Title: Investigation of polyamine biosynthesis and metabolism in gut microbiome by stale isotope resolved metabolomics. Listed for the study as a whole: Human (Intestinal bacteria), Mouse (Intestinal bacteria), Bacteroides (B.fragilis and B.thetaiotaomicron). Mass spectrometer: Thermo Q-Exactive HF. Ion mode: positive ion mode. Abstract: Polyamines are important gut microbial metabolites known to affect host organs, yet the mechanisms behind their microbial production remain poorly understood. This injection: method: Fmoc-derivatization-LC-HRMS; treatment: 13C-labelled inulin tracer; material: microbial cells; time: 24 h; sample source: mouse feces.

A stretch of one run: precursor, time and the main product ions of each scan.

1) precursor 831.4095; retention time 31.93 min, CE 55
very strong (70-100%): 567.583 534.836 472.182 144.122 113.084 76.886

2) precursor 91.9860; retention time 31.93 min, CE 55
very strong (70-100%): 77.261 76.518 75.793 75.069 59.214 54.879

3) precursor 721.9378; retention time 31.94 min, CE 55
very strong (70-100%): 563.574 446.282 391.110 240.764 81.041

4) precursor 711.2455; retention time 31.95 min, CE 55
very strong (70-100%): 662.102 575.436 291.294 288.341 184.913 64.933

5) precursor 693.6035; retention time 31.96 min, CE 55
very strong (70-100%): 497.187 304.997 96.989 90.992 52.002

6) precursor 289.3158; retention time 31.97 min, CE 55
very strong (70-100%): 256.400 192.245 178.195 98.440 91.957 72.472 71.531 61.583 55.802 55.758 52.859

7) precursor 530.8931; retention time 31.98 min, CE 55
very strong (70-100%): 497.408 62.472 62.246 61.165

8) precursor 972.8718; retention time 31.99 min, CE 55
very strong (70-100%): 687.614 533.940 529.089 393.927 275.705 210.970

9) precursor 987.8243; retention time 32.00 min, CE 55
very strong (70-100%): 903.941 578.096 572.983 523.070 499.801 403.448 323.657 323.214 188.078 119.935

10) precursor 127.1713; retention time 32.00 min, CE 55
very strong (70-100%): 96.383 88.053 72.797 71.169 60.275
